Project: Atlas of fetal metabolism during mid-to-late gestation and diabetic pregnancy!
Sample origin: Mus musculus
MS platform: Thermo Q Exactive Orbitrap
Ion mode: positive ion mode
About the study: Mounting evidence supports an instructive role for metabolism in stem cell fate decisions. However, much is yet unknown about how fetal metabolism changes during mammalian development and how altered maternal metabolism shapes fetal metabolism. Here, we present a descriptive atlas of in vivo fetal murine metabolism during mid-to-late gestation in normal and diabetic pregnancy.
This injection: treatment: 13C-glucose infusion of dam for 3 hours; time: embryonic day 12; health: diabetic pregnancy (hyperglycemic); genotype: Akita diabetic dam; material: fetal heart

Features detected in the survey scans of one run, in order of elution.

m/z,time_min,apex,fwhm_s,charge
212.1771,15.07,3.0e4,49,-
163.0331,15.07,1.7e4,201,-
202.0688,15.07,8.5e3,149,-
198.9058,15.07,6.4e3,173,-
303.9030,15.07,5.9e3,120,-
79.0406,15.07,3.7e3,32,-
171.1130,15.12,3.1e5,373,-
219.9831,15.12,2.8e4,106,-
195.9830,15.12,2.2e4,84,-
222.9211,15.12,1.7e4,67,-
178.9032,15.12,1.2e4,117,-
260.9123,15.12,1.2e4,53,-
215.9737,15.12,1.1e4,85,-
261.9462,15.12,1.0e4,138,-
220.9197,15.12,9.3e3,77,-
118.1207,15.12,4.7e3,35,-
251.0546,15.12,4.2e3,35,-
219.9892,15.12,4.2e3,53,-
79.0297,15.12,4.2e3,85,-
197.1538,15.12,3.6e3,53,-
118.0503,15.12,3.6e3,21,-
296.9262,15.18,2.1e4,60,-
238.8987,15.18,1.3e4,71,-
422.8645,15.18,8.6e3,49,-
395.9987,15.18,6.4e3,49,-
219.9297,15.18,5.7e3,131,-
222.9464,15.18,5.2e3,52,-
242.9105,15.18,5.0e3,28,-
120.9726,15.24,6.4e4,81,1
203.9560,15.24,6.1e4,88,-
120.0240,15.24,8.5e3,116,-
215.0766,15.24,7.9e3,113,-
160.9016,15.24,7.4e3,52,-
198.9621,15.24,6.6e3,53,-
236.8980,15.24,6.1e3,74,-
262.9070,15.24,5.9e3,176,-
326.8838,15.24,5.2e3,28,-
376.0177,15.24,4.3e3,35,-
220.1779,15.24,3.5e3,25,-
168.9462,15.30,2.5e5,24,-
143.0398,15.30,9.0e4,159,-
162.9292,15.30,8.2e4,70,-
119.0400,15.30,4.2e4,133,-
136.9500,15.30,3.7e4,74,-
340.9157,15.30,1.7e4,67,-
180.9042,15.30,1.3e4,71,-
126.0529,15.30,9.7e3,59,-
196.9671,15.30,9.1e3,103,-
180.9397,15.30,7.4e3,71,-
378.8743,15.30,6.5e3,31,-
140.9592,15.30,5.5e3,70,-
284.9276,15.30,5.5e3,28,-
272.0331,15.30,4.8e3,56,-
202.8861,15.30,4.7e3,28,-
220.8967,15.30,4.6e3,21,-
183.9749,15.30,4.2e3,42,-
218.8957,15.35,2.3e4,49,-
161.9990,15.35,6.6e3,85,-
462.8576,15.35,4.6e3,21,-
164.9303,15.41,9.8e4,49,-
218.9489,15.41,2.7e4,42,-
362.8977,15.41,1.5e4,35,-
406.8877,15.41,1.3e4,38,-
244.9027,15.41,1.2e4,38,-
260.8806,15.41,1.1e4,42,-
266.9148,15.41,7.6e3,60,-
324.8598,15.41,7.3e3,25,-
162.0708,15.41,7.2e3,138,-
306.9285,15.41,7.1e3,42,-
326.8515,15.41,6.5e3,28,-
384.9054,15.41,6.3e3,38,-
188.0272,15.41,6.2e3,38,-
524.8576,15.41,6.1e3,28,-
214.9395,15.41,5.4e3,32,-
187.1079,15.41,4.7e3,35,-
202.9219,15.47,1.8e5,45,-
186.9443,15.47,1.2e5,49,1
268.8934,15.47,1.1e5,31,-
226.9366,15.47,9.2e4,34,1
184.9202,15.47,6.3e4,34,-
186.9122,15.47,4.3e4,34,-
340.0413,15.47,1.4e4,42,-
310.9125,15.47,1.2e4,31,-
262.9381,15.47,9.9e3,32,-
328.9102,15.47,9.8e3,28,-
280.9115,15.47,9.7e3,25,-
284.9200,15.47,8.7e3,28,-
328.8847,15.47,7.2e3,28,-
113.0714,15.47,5.0e3,81,-
346.8815,15.47,4.3e3,25,-
292.9083,15.53,7.3e4,24,1
308.8859,15.53,5.6e4,20,-
226.9045,15.53,4.3e4,27,-
374.8574,15.53,4.1e4,20,-
206.9436,15.53,4.1e4,24,-
398.8727,15.53,3.7e4,17,-
266.8970,15.53,2.7e4,20,-
250.9332,15.53,2.3e4,24,-
182.0239,15.53,2.2e4,133,-
204.9227,15.53,1.8e4,34,-
362.0232,15.53,1.7e4,38,-
352.8756,15.53,1.3e4,17,-
402.0159,15.53,1.2e4,21,-
356.8560,15.53,1.1e4,21,-
270.8943,15.53,1.0e4,17,-
248.9124,15.53,1.0e4,31,-
424.0238,15.53,9.8e3,21,-
542.8577,15.53,9.6e3,14,-
145.0190,15.53,6.7e3,76,-
136.0759,15.53,4.7e3,170,-
358.8802,15.59,4.4e4,20,-
464.8447,15.59,3.2e4,17,-
312.9073,15.59,2.4e4,17,-
546.7927,15.59,2.0e4,14,-
378.8795,15.59,1.9e4,17,-
530.8144,15.59,1.7e4,14,-
480.8215,15.59,1.6e4,14,-
356.8973,15.59,1.5e4,34,-
570.8099,15.59,1.4e4,14,-
418.8457,15.59,1.1e4,14,-
396.8755,15.59,1.0e4,21,-
140.9974,15.59,7.1e3,102,-
212.0596,15.70,2.0e4,34,-
79.0220,15.75,3.1e5,200,-
128.9688,15.75,8.5e4,17,-
130.9577,15.75,5.1e4,10,-
665.8201,15.75,2.6e4,24,-
759.3224,15.75,2.1e4,24,2
142.0057,15.75,1.9e4,117,-
705.8391,15.81,1.1e5,30,-
685.8303,15.81,9.1e4,24,-
643.8389,15.81,8.9e4,24,-
895.7860,15.81,6.7e4,24,-
696.8206,15.81,5.0e4,27,-
873.8037,15.81,4.2e4,24,-
948.7674,15.81,3.9e4,20,-
612.8386,15.81,3.9e4,27,-
864.7852,15.81,3.8e4,20,-
915.7954,15.81,3.8e4,20,-
168.9686,15.81,3.4e4,17,-
707.8127,15.81,3.0e4,20,-
917.7671,15.81,2.5e4,20,-
833.7846,15.81,2.4e4,24,-
791.7940,15.81,2.3e4,27,-
969.2783,15.81,2.0e4,20,2
790.3228,15.81,1.6e4,13,-
959.7600,15.81,1.6e4,20,-
644.3397,15.81,1.4e4,20,-
950.7394,15.81,1.4e4,13,-
674.8391,15.86,1.5e5,27,1
128.9477,15.86,1.4e5,24,-
968.7779,15.86,1.3e5,27,1
758.8217,15.86,1.2e5,24,1
822.7950,15.86,1.1e5,27,1
663.8480,15.86,1.1e5,30,-
842.8041,15.86,1.0e5,24,1
853.7950,15.86,9.5e4,20,1
926.7864,15.86,9.5e4,24,-
811.8039,15.86,9.2e4,24,1
727.8211,15.86,8.8e4,27,-
769.8126,15.86,8.4e4,24,1
747.8304,15.86,7.6e4,24,-
937.7775,15.86,6.6e4,24,-
789.8218,15.86,6.2e4,24,-
760.7944,15.86,5.2e4,27,-
256.0590,15.86,5.1e4,27,-
979.7686,15.86,4.8e4,20,-
831.8134,15.86,4.3e4,20,-
720.7759,15.86,4.0e4,27,-
844.7755,15.86,3.9e4,24,-
517.8655,15.86,3.8e4,17,-
928.7581,15.86,3.4e4,24,-
927.2878,15.86,3.1e4,20,-
166.9751,15.86,3.0e4,20,-
675.3410,15.86,2.8e4,20,2
875.7762,15.86,2.6e4,17,-
801.3140,15.86,2.6e4,20,-
706.3404,15.86,2.6e4,17,-
749.8020,15.86,2.5e4,24,-
957.7862,15.86,2.4e4,17,-
581.8386,15.86,2.4e4,20,-
622.3590,15.86,2.4e4,17,-
623.8293,15.86,2.4e4,20,-
261.1211,15.86,2.3e4,44,-
228.9512,15.86,2.2e4,75,-
591.3582,15.86,2.0e4,20,-
748.3318,15.86,2.0e4,24,-
405.1999,15.86,1.7e4,23,-
686.3316,15.86,1.4e4,20,-
718.8025,15.86,1.4e4,17,-
603.8188,15.86,1.1e4,17,-
884.7952,15.92,2.4e5,27,1
508.8472,15.92,2.3e5,20,-
128.9930,15.92,2.2e5,20,-
128.9587,15.92,2.1e5,24,-
592.8291,15.92,2.0e5,20,-
128.9363,15.92,1.9e5,20,-
738.8122,15.92,1.9e5,24,1
552.8112,15.92,1.6e5,20,-
906.7770,15.92,1.0e5,27,1
614.8118,15.92,1.0e5,24,-
590.8568,15.92,9.6e4,27,-
862.8138,15.92,9.2e4,20,-
169.0045,15.92,9.0e4,14,-
89.1080,15.92,8.9e4,204,-
128.9334,15.92,8.9e4,20,-
601.8478,15.92,7.6e4,27,-
186.9568,15.92,7.4e4,24,-
579.8656,15.92,6.5e4,20,-
128.9463,15.92,6.5e4,24,-
946.7963,15.92,5.9e4,20,-
128.9727,15.92,5.4e4,24,-
128.9425,15.92,5.4e4,17,-
212.0330,15.92,5.1e4,20,-
782.7773,15.92,5.0e4,30,-
780.8036,15.92,5.0e4,24,-
104.0088,15.92,4.9e4,27,-
398.8854,15.92,4.8e4,14,-
190.9542,15.92,4.7e4,20,-
537.8751,15.92,3.9e4,14,-
314.9028,15.92,3.8e4,20,-
274.8948,15.92,3.6e4,17,-
592.8031,15.92,3.6e4,20,-
990.7594,15.92,3.2e4,24,-
843.3050,15.92,3.2e4,24,2
168.9761,15.92,3.1e4,17,-
70.3160,15.92,3.0e4,17,-
296.0519,15.92,2.7e4,20,-
717.3316,15.92,2.7e4,24,-
728.3226,15.92,2.7e4,24,-
633.3492,15.92,2.6e4,24,-
658.7742,15.92,2.6e4,27,-
274.7871,15.92,2.3e4,17,-
106.9841,15.92,2.3e4,20,-
234.8207,15.92,2.2e4,17,-
475.8739,15.92,2.2e4,10,-
79.6472,15.92,2.2e4,20,-
127.9697,15.92,2.2e4,17,-
539.8475,15.92,1.9e4,24,-
203.1838,15.92,1.9e4,61,-
72.7583,15.92,1.9e4,14,-
144.1021,15.92,1.9e4,473,-
770.3136,15.92,1.7e4,24,2
813.7763,15.92,1.7e4,20,-
462.1466,15.92,1.4e4,92,-
980.2690,15.92,1.3e4,17,-
208.9387,15.98,3.2e5,20,-
654.8300,15.98,3.2e5,20,1
778.8308,15.98,2.0e5,20,1
676.8119,15.98,1.9e5,20,-
147.9983,15.98,1.5e5,27,-
105.0428,15.98,1.3e5,27,-
486.8397,15.98,1.3e5,20,-
621.8570,15.98,1.1e5,27,-
530.8297,15.98,1.1e5,20,-
698.7944,15.98,9.5e4,27,-
146.1653,15.98,9.0e4,441,-
636.7941,15.98,6.9e4,24,-
559.8565,15.98,6.1e4,30,-
140.9716,15.98,5.4e4,72,-
484.8958,15.98,4.5e4,24,-
528.8568,15.98,3.7e4,17,-
180.9642,15.98,3.4e4,34,-
777.7985,15.98,3.3e4,17,-
209.9726,15.98,2.9e4,20,-
145.9803,15.98,2.1e4,14,-
804.7582,15.98,2.0e4,24,-
885.2974,15.98,1.7e4,24,-
77.2048,15.98,1.6e4,14,-
82.0270,15.98,1.5e4,31,-
634.8210,15.98,1.2e4,24,-
168.9210,16.03,1.0e5,27,-
724.8169,16.03,5.8e4,17,-
598.8436,16.03,5.7e4,13,-
234.8763,16.03,5.1e4,24,-
211.9520,16.03,5.1e4,20,-
128.9616,16.03,5.0e4,20,-
128.9444,16.03,4.9e4,24,-
682.8261,16.03,4.8e4,13,-
640.8346,16.03,4.4e4,13,-
850.7907,16.03,4.2e4,14,-
892.7829,16.03,4.1e4,20,-
766.8077,16.03,3.8e4,17,-
735.8076,16.03,3.8e4,17,-
984.7504,16.03,3.6e4,13,-
934.7731,16.03,3.5e4,17,-
819.7895,16.03,3.1e4,20,-
861.7804,16.03,2.8e4,20,-
72.0816,16.03,2.6e4,183,-
290.2691,16.03,2.5e4,525,-
903.7727,16.03,2.3e4,20,-
567.8434,16.03,2.3e4,14,-
168.9585,16.03,2.2e4,20,-
317.9163,16.03,2.0e4,14,-
564.8396,16.09,2.3e5,20,-
480.8571,16.09,2.2e5,17,-
648.8219,16.09,2.0e5,13,-
396.8487,16.09,2.0e5,17,-
502.8390,16.09,1.6e5,17,-
458.8750,16.09,1.6e5,17,-
626.8399,16.09,1.4e5,20,-
732.8042,16.09,1.3e5,17,-
440.8388,16.09,1.2e5,20,-
710.8221,16.09,1.1e5,13,-
462.8204,16.09,1.1e5,20,-
144.9466,16.09,1.0e5,17,-
816.7864,16.09,9.7e4,17,-
670.8039,16.09,9.6e4,17,-
586.8215,16.09,9.6e4,20,-
524.8210,16.09,8.1e4,17,-
900.7691,16.09,6.3e4,17,-
692.7857,16.09,6.1e4,13,-
794.8045,16.09,5.2e4,17,-
608.8030,16.09,4.8e4,13,-
128.9646,16.09,4.4e4,24,-
168.8868,16.09,4.1e4,31,-
568.7846,16.09,4.0e4,17,-
754.7862,16.09,3.6e4,13,-
546.8030,16.09,3.3e4,13,-
358.8536,16.09,3.3e4,24,-
184.9475,16.09,3.3e4,24,-
502.8132,16.09,3.2e4,13,-
630.7864,16.09,3.0e4,27,-
714.7684,16.09,3.0e4,17,-
168.9321,16.09,2.0e4,20,-
268.9023,16.15,2.9e5,20,-
418.8567,16.15,2.4e5,17,-
144.9091,16.15,1.4e5,17,-
128.9136,16.15,9.4e4,31,-
748.7778,16.15,7.2e4,14,-
686.7773,16.15,5.9e4,14,-
726.7954,16.15,5.1e4,17,-
144.9323,16.15,5.0e4,27,-
128.9911,16.15,4.7e4,20,-
832.7599,16.15,4.3e4,14,-
144.9733,16.15,4.1e4,34,-
144.9353,16.15,3.9e4,21,-
144.9432,16.15,3.1e4,14,-
272.0330,16.15,2.7e4,44,-
144.9500,16.15,2.3e4,24,-
258.9366,16.15,2.2e4,41,-
645.8141,16.15,1.9e4,27,-
412.8485,16.20,2.4e5,21,-
558.8315,16.20,2.4e5,20,1
372.8300,16.20,1.5e5,24,-
496.8310,16.20,1.3e5,17,-
580.8133,16.20,1.2e5,20,-
434.8306,16.20,1.1e5,17,-
664.7954,16.20,1.0e5,17,-
474.8490,16.20,9.4e4,21,-
642.8139,16.20,8.4e4,20,-
518.8127,16.20,8.2e4,17,-
412.8228,16.20,8.2e4,17,-
308.8561,16.20,6.6e4,24,-
456.8127,16.20,6.2e4,17,-
478.7944,16.20,6.0e4,17,-
764.7521,16.20,5.8e4,24,-
602.7950,16.20,5.2e4,20,-
352.8457,16.20,4.3e4,24,-
414.8466,16.20,3.9e4,31,-
540.7950,16.20,3.6e4,17,-
848.7341,16.20,3.2e4,24,-
184.8526,16.20,2.9e4,14,-
392.8645,16.20,2.7e4,17,-
786.7331,16.20,2.6e4,13,-
730.7439,16.20,2.5e4,17,-
184.9288,16.20,2.5e4,17,-
374.8278,16.20,2.4e4,17,-
78.9377,16.20,2.3e4,13,-
932.7153,16.20,2.2e4,13,-
78.9488,16.20,2.2e4,34,-
646.7615,16.20,2.0e4,38,-
228.0068,16.20,1.6e4,27,-
826.7514,16.20,1.3e4,24,-
306.8841,16.26,3.0e5,24,-
574.8054,16.26,1.6e5,20,1
80.9545,16.26,1.5e5,31,-
390.8665,16.26,1.5e5,24,-
144.9469,16.26,1.2e5,17,-
596.7873,16.26,9.9e4,24,-
284.8763,16.26,9.0e4,24,-
388.8039,16.26,8.1e4,20,-
512.8051,16.26,7.4e4,20,-
680.7695,16.26,7.3e4,27,-
490.8230,16.26,6.8e4,20,-
144.9064,16.26,6.1e4,27,-
450.8045,16.26,5.3e4,24,-
246.8820,16.26,4.7e4,20,-
534.7866,16.26,4.6e4,27,-
658.7870,16.26,4.5e4,24,-
160.9080,16.26,4.2e4,17,-
780.7258,16.26,4.0e4,24,-
702.7513,16.26,4.0e4,27,-
742.7689,16.26,3.9e4,24,-
222.9019,16.26,3.8e4,20,-
164.8978,16.26,3.7e4,17,-
494.7682,16.26,3.5e4,31,-
618.7692,16.26,3.5e4,31,-
124.9440,16.26,3.5e4,27,-
472.7870,16.26,3.2e4,24,-
